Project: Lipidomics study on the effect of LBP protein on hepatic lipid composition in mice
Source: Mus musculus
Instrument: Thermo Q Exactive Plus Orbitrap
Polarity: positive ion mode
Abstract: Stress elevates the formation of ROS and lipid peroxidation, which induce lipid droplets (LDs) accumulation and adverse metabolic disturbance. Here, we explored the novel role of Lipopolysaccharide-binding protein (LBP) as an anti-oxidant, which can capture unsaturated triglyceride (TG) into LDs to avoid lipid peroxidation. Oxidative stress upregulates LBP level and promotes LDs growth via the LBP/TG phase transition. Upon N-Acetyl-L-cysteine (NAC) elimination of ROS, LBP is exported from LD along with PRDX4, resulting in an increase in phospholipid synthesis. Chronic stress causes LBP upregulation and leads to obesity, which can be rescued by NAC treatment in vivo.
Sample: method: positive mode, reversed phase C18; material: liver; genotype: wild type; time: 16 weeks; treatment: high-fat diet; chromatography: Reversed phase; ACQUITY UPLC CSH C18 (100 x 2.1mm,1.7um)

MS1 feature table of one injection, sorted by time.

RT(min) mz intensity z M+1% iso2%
15.94 243.1965 5.1e4 - - -
15.96 550.5947 6.0e5 1 43 -
15.96 871.7410 2.6e5 - - -
15.96 867.7879 9.6e4 - - -
15.96 372.8833 6.9e4 - - -
15.96 392.9954 6.4e4 - - -
15.96 483.4109 6.4e4 - - -
15.96 620.5341 6.2e4 - - -
15.96 424.8986 5.8e4 - - -
15.96 345.9405 5.2e4 - - -
15.96 351.2545 5.0e4 - - -
15.98 842.7272 2.9e5 1 59 -
15.98 745.6350 2.2e5 1 42 -
15.98 847.6824 2.1e5 1 56 -
15.98 766.5851 7.5e4 - - -
15.98 951.8095 5.9e4 - - -
15.98 305.1583 5.7e4 - - -
15.98 699.2602 4.9e4 - - -
16.01 766.6955 3.3e5 1 61 -
16.01 740.6797 2.9e5 1 51 -
16.01 771.6515 2.3e5 1 56 -
16.01 924.7834 1.4e5 - - -
16.01 519.4110 6.6e4 - - -
16.01 294.8669 6.5e4 - - -
16.01 811.6465 5.7e4 - - -
16.03 792.7112 4.6e5 1 52 23
16.03 927.7325 4.6e5 1 48 22
16.03 797.6667 3.3e5 1 47 -
16.03 504.3918 9.3e4 - - -
16.03 963.8028 7.4e4 - - -
16.03 944.7104 6.8e4 - - -
16.03 256.2362 6.1e4 - - -
16.03 532.3873 5.8e4 - - -
16.03 874.7407 5.3e4 - - -
16.03 209.1910 4.9e4 - - -
16.05 823.6824 6.8e5 1 53 22
16.05 839.6570 1.7e5 - - -
16.05 1497.9724 1.3e5 1 87 71
16.05 1519.9629 9.3e4 - - -
16.08 1471.0422 7.4e5 1 91 37
16.08 601.5222 5.8e5 1 43 -
16.08 1475.9972 3.7e5 1 86 47
16.08 1445.0271 1.8e5 1 55 -
16.08 1454.0154 1.7e5 1 91 -
16.08 936.7856 1.4e5 - - -
16.08 935.7854 1.3e5 - - -
16.08 1449.9815 7.6e4 1 128 -
16.10 970.7900 7.2e5 1 74 -
16.10 975.7461 5.3e5 1 64 -
16.10 915.6877 3.8e5 1 69 -
16.10 897.7614 3.8e5 1 33 -
16.10 699.5718 3.5e5 - - -
16.10 865.6719 3.4e5 1 58 29
16.10 722.6502 2.3e5 1 62 -
16.10 1497.0592 2.1e5 1 91 -
16.10 892.7976 2.1e5 1 63 -
16.10 914.8234 1.8e5 - - -
16.10 928.8354 1.8e5 - - -
16.10 715.5464 1.4e5 - - -
16.10 991.7208 1.4e5 - - -
16.10 1502.0133 1.3e5 1 86 -
16.10 225.1132 7.7e4 - - -
16.10 283.2836 6.2e4 - - -
16.10 700.2571 6.1e4 - - -
16.12 866.7817 2.3e5 - - -
16.12 236.1684 7.0e4 - - -
16.12 615.5785 7.0e4 - - -
16.15 327.2907 6.9e4 - - -
16.15 267.1599 6.7e4 - - -
16.15 910.6660 6.3e4 - - -
16.15 218.9208 6.3e4 - - -
16.15 272.1503 6.0e4 - - -
16.15 527.4373 5.7e4 - - -
16.17 600.4715 8.9e4 - - -
16.17 394.3545 8.8e4 - - -
16.17 629.5565 6.7e4 - - -
16.19 1317.3851 4.7e5 - - -
16.19 967.8566 3.0e5 - - -
16.19 366.1996 1.7e5 - - -
16.19 882.7620 1.6e5 - - -
16.19 261.1322 1.3e5 - - -
16.19 455.3896 1.3e5 - - -
16.19 922.8835 1.1e5 - - -
16.19 929.8395 1.1e5 - - -
16.19 887.7137 9.7e4 - - -
16.19 439.3821 9.7e4 - - -
16.19 476.3087 8.6e4 - - -
16.19 383.3175 7.7e4 - - -
16.19 246.2438 6.5e4 - - -
16.19 223.2065 5.9e4 - - -
16.19 211.0974 5.7e4 - - -
16.22 980.8682 4.6e5 - - -
16.22 301.5469 1.3e5 - - -
16.22 754.6952 1.2e5 - - -
16.22 223.0646 9.7e4 - - -
16.22 223.1339 9.0e4 - - -
16.22 408.3702 8.2e4 - - -
16.22 614.1844 7.9e4 - - -
16.22 488.3606 7.6e4 - - -
16.22 323.2230 6.6e4 - - -
16.22 362.9277 6.6e4 - - -
16.22 385.2958 5.8e4 - - -
16.24 990.8537 8.7e5 1 69 39
16.24 940.8376 8.4e5 1 63 24
16.24 954.8525 7.4e5 1 74 26
16.24 974.8192 4.9e5 1 61 -
16.24 967.7191 4.5e5 1 65 -
16.24 962.7986 4.2e5 1 44 -
16.24 1030.8862 2.3e5 - - -
16.24 772.6177 1.9e5 - - -
16.24 931.7523 1.9e5 - - -
16.24 230.1900 1.6e5 - - -
16.24 388.2557 1.4e5 - - -
16.24 780.7119 1.3e5 - - -
16.24 927.8211 1.3e5 - - -
16.24 700.6316 1.1e5 - - -
16.24 228.2696 1.1e5 - - -
16.24 797.6302 9.5e4 - - -
16.24 223.0974 8.9e4 - - -
16.24 371.2806 8.2e4 - - -
16.24 303.1304 7.6e4 - - -
16.24 520.3353 7.1e4 - - -
16.24 260.1504 7.0e4 - - -
16.24 283.1764 6.9e4 - - -
16.24 228.1969 6.9e4 - - -
16.24 642.6071 6.4e4 - - -
16.24 234.1347 5.9e4 - - -
16.24 964.8897 5.8e4 - - -
16.26 900.7978 3.9e5 - - -
16.26 911.7843 3.0e5 1 86 45
16.26 488.3970 2.2e5 - - -
16.26 732.8349 1.6e5 - - -
16.26 895.8170 1.4e5 - - -
16.26 217.6862 1.1e5 - - -
16.26 806.7268 1.1e5 1 82 -
16.26 339.3465 9.8e4 - - -
16.26 901.7729 9.4e4 - - -
16.26 550.2201 9.0e4 - - -
16.26 298.2751 8.3e4 - - -
16.26 217.9374 6.7e4 - - -
16.26 464.3760 6.6e4 - - -
16.26 237.1646 5.7e4 - - -
16.29 832.7425 2.7e5 1 51 -
16.29 837.6982 2.0e5 - - -
16.29 311.1275 1.8e5 - - -
16.29 369.2651 8.2e4 - - -
16.29 268.2000 7.2e4 - - -
16.29 399.3484 5.9e4 - - -
16.31 265.0046 9.2e4 - - -
16.31 610.5443 8.4e4 - - -
16.33 863.7143 4.9e5 1 69 -
16.33 771.6146 3.3e5 - - -
16.33 811.6819 8.1e4 - - -
16.33 256.2362 5.8e4 - - -
16.35 885.7871 4.8e5 - - -
16.35 889.7294 3.0e5 1 67 -
16.35 894.8144 2.5e5 - - -
16.35 262.0514 9.0e4 - - -
16.35 971.7339 7.6e4 - - -
16.35 345.2649 5.7e4 - - -
16.38 908.7747 3.1e5 - - -
16.38 913.7298 1.6e5 - - -
16.38 965.8194 1.6e5 - - -
16.38 432.3341 8.1e4 - - -
16.38 312.2541 6.4e4 - - -
16.38 327.2907 5.3e4 - - -
16.40 952.8289 6.4e5 1 43 -
16.40 1006.8847 5.4e5 - - -
16.40 992.8703 4.7e5 1 71 -
16.40 938.8001 3.8e5 - - -
16.40 937.8005 2.8e5 - - -
16.40 977.7615 2.8e5 1 59 -
16.40 1000.8262 2.3e5 - - -
16.40 237.1860 1.8e5 - - -
16.40 1008.8888 1.6e5 - - -
16.40 253.1808 1.2e5 - - -
16.40 281.2124 1.2e5 - - -
16.40 264.2414 1.0e5 - - -
16.40 331.0035 9.5e4 - - -
16.40 237.1495 9.3e4 - - -
16.40 239.1286 7.3e4 - - -
16.40 223.2065 5.4e4 - - -
16.43 934.7890 1.5e5 - - -
16.43 838.7889 1.5e5 - - -
16.43 213.1131 1.4e5 - - -
16.43 225.1859 1.3e5 - - -
16.43 252.2050 9.1e4 - - -
16.43 214.2537 7.1e4 - - -
16.45 773.6663 7.5e5 - - -
16.45 841.6717 4.1e5 - - -
16.45 890.8222 4.1e5 1 72 -
16.45 797.7426 2.5e5 - - -
16.45 277.9114 1.6e5 - - -
16.45 223.1702 1.5e5 - - -
16.45 282.2520 1.3e5 - - -
16.45 213.1858 1.2e5 - - -
16.45 328.2582 9.7e4 - - -
16.45 502.3772 8.4e4 - - -
16.45 354.3379 6.3e4 - - -
16.47 211.6862 4.5e5 - - -
16.47 538.1659 3.2e5 1 56 -
16.47 502.4127 2.8e5 - - -
16.47 910.6717 1.8e5 - - -
16.47 341.2699 1.2e5 - - -
16.47 399.3273 1.0e5 - - -
16.47 225.1495 9.7e4 - - -
16.50 914.8039 7.5e5 - - -
16.50 972.8046 6.1e5 - - -
16.50 287.2226 1.6e5 - - -
16.50 209.1547 1.3e5 - - -
16.50 228.2332 1.1e5 - - -
16.50 255.1964 1.1e5 - - -
16.50 302.3065 9.7e4 - - -
16.52 218.4474 6.8e5 - - -
16.52 913.8007 6.5e5 - - -
16.52 915.8224 6.2e5 - - -
16.52 575.5056 5.6e5 1 39 -
16.52 935.6871 5.6e5 1 61 38
16.52 280.1636 5.5e5 - - -
16.52 219.4286 4.7e5 - - -
16.52 962.7056 4.3e5 - - -
16.52 599.5068 3.6e5 - - -
16.52 219.4353 3.1e5 - - -
16.52 219.6798 2.9e5 - - -
16.52 1002.8433 2.4e5 - - -
16.52 243.0204 1.9e5 - - -
16.52 330.2649 1.9e5 - - -
16.52 941.8349 1.8e5 - - -
16.52 344.2290 1.8e5 - - -
16.52 329.2336 1.7e5 - - -
16.52 255.1599 1.6e5 - - -
16.52 420.3207 1.0e5 - - -
16.54 976.8305 8.4e5 1 69 -
16.54 974.8199 6.0e5 1 79 -
16.54 910.7885 5.0e5 1 71 -
16.54 224.6937 4.3e5 - - -
16.54 979.7741 2.3e5 - - -
16.54 224.9448 2.3e5 - - -
16.54 447.3489 2.0e5 - - -
16.54 915.7457 1.8e5 - - -
16.54 299.2228 1.7e5 - - -
16.54 239.1650 1.6e5 - - -
16.54 424.3649 1.6e5 - - -
16.54 283.2277 1.5e5 - - -
16.54 341.2336 1.5e5 - - -
16.54 309.2436 1.4e5 - - -
16.54 307.1912 1.4e5 - - -
16.54 362.2914 1.3e5 - - -
16.56 301.5446 6.2e5 - - -
16.56 230.6940 4.4e5 - - -
16.56 1782.4849 3.9e5 1 95 90
16.56 969.7348 3.4e5 - - -
16.56 964.8233 3.3e5 - - -
16.56 570.4597 2.7e5 - - -
16.56 722.6481 2.4e5 - - -
16.56 512.4180 2.2e5 - - -
16.56 496.4228 1.8e5 - - -
16.56 304.2494 1.6e5 - - -
16.56 278.2207 1.5e5 - - -
16.56 280.2646 1.5e5 - - -
16.56 350.2553 1.4e5 - - -
16.56 219.2116 1.4e5 - - -
16.56 223.1338 1.1e5 - - -
16.56 464.1462 1.0e5 - - -
16.56 427.3797 9.1e4 - - -
16.58 1452.4094 8.5e5 1 94 78
16.58 750.5621 4.2e5 1 55 -
16.58 765.5802 3.0e5 - - -
16.58 468.3917 2.8e5 - - -
16.58 327.0094 2.8e5 - - -
16.58 380.2153 2.5e5 - - -
16.58 478.3911 2.3e5 - - -
16.58 556.4444 1.5e5 - - -
16.58 937.9018 1.5e5 - - -
16.58 271.1914 1.3e5 - - -
16.58 209.1181 1.3e5 - - -
16.60 808.7426 5.1e5 1 52 -
16.60 331.1618 2.3e5 - - -
16.60 463.1491 1.8e5 - - -
16.60 209.0817 8.1e4 - - -
16.63 782.7269 3.8e5 - - -
16.63 813.6984 2.7e5 - - -
16.63 301.1422 1.3e5 - - -
16.65 839.7133 5.8e5 1 57 -
16.65 1034.9150 1.6e5 - - -
16.65 241.2173 1.6e5 - - -
16.65 257.1395 9.8e4 - - -
16.68 883.7748 5.2e5 - - -
16.68 965.8311 3.1e5 - - -
16.68 392.2894 2.6e5 - - -
16.68 922.8840 1.7e5 - - -
16.68 540.4493 1.5e5 - - -
16.68 225.2223 1.2e5 - - -
16.68 251.1650 9.9e4 - - -
16.68 275.1188 8.0e4 - - -
16.70 940.8176 6.9e5 - - -
16.70 939.8171 6.0e5 - - -
16.70 955.8519 5.3e5 - - -
16.70 764.5772 5.2e5 - - -
16.70 966.8320 4.2e5 - - -
16.70 231.1976 3.1e5 - - -
16.70 526.4336 2.4e5 - - -
16.70 231.4485 2.1e5 - - -
16.70 219.1755 2.0e5 - - -
16.70 231.2048 1.8e5 - - -
16.70 584.4763 1.3e5 - - -
16.70 432.2820 1.3e5 - - -
16.70 226.1824 1.3e5 - - -
16.70 950.9081 1.0e5 - - -
16.70 371.3172 1.0e5 - - -
16.70 998.7552 1.0e5 - - -
16.70 265.0045 9.8e4 - - -
16.72 224.6937 6.0e5 - - -
16.72 224.9445 3.6e5 - - -
16.72 224.7005 3.3e5 - - -
16.72 961.7045 2.4e5 - - -
16.72 225.9326 2.2e5 - - -
16.72 239.2259 2.1e5 - - -
16.72 317.1460 1.9e5 - - -
16.72 295.9578 1.8e5 - - -
16.72 210.1345 1.7e5 - - -
16.72 354.3377 1.4e5 - - -
16.72 917.7601 1.3e5 - - -
16.72 492.4070 1.2e5 - - -
16.72 262.0511 1.2e5 - - -
16.72 225.1857 1.1e5 - - -
16.72 613.5630 1.1e5 - - -
16.72 253.1807 1.0e5 - - -
16.72 230.2488 8.9e4 - - -
16.72 213.1493 8.4e4 - - -
16.72 225.1130 7.4e4 - - -
16.75 256.2646 3.1e5 - - -
16.75 981.7906 2.2e5 - - -
16.75 331.2855 1.6e5 - - -
16.75 460.3651 1.4e5 - - -
16.75 261.2223 1.3e5 - - -
16.75 628.5549 1.2e5 - - -
16.75 207.1753 9.7e4 - - -
16.77 265.2172 1.7e5 - - -
16.79 937.7039 4.8e5 - - -
16.81 212.4409 8.5e5 - - -
16.81 274.2752 7.4e5 - - -
16.81 979.8471 7.0e5 - - -
16.81 220.1840 6.3e5 - - -
16.81 219.9386 6.2e5 - - -
16.81 212.4467 5.8e5 - - -
16.81 462.1485 5.0e5 - - -
16.81 291.1964 4.0e5 - - -
16.81 227.1286 3.8e5 - - -
16.81 227.2015 3.1e5 - - -
16.83 219.9330 7.8e5 - - -
16.83 664.4597 4.3e5 - - -
16.83 328.3227 4.2e5 - - -
16.83 271.2279 4.1e5 - - -
16.85 301.5493 5.6e5 - - -
16.85 912.8054 5.0e5 - - -
16.85 311.2228 4.3e5 - - -
16.85 1788.5245 4.2e5 - - -
16.85 229.1445 4.2e5 - - -
16.85 242.1219 4.1e5 - - -
16.85 205.0869 3.9e5 - - -
16.85 624.2395 3.8e5 - - -
16.85 280.0981 3.1e5 - - -
16.85 237.2224 3.0e5 - - -
16.87 253.2172 4.0e5 - - -
16.89 282.2803 3.6e5 - - -
16.89 286.2387 2.6e5 - - -
16.89 265.2536 2.0e5 - - -
16.89 235.1703 1.7e5 - - -
16.89 243.0204 1.5e5 - - -
16.89 265.1806 1.3e5 - - -
16.92 774.8820 6.0e5 - - -
16.92 384.3354 2.5e5 - - -
16.92 327.0093 2.3e5 - - -
16.92 311.2591 2.0e5 - - -
16.92 295.9578 1.8e5 - - -
16.92 288.9231 1.6e5 - - -
16.92 424.3649 1.4e5 - - -
16.92 339.3464 1.3e5 - - -
16.92 231.1235 1.2e5 - - -
16.92 209.1545 1.2e5 - - -
16.92 362.2915 1.1e5 - - -
16.92 265.0044 8.7e4 - - -
16.94 883.7179 5.0e5 1 53 -
16.94 982.8823 2.6e5 1 45 -
16.94 226.9525 2.5e5 - - -
16.94 968.8485 2.2e5 - - -
16.94 353.2697 2.0e5 - - -
16.94 751.5652 2.0e5 - - -
16.94 967.8459 2.0e5 - - -
16.94 231.7016 1.9e5 - - -
16.94 570.4597 1.9e5 - - -
16.94 478.3908 1.7e5 - - -
16.94 496.4227 1.6e5 - - -
16.94 556.4444 1.3e5 - - -
16.94 231.9523 1.3e5 - - -
16.94 283.2278 1.1e5 - - -
16.94 680.4842 1.1e5 - - -
16.94 295.2642 1.1e5 - - -
16.94 239.2257 1.1e5 - - -
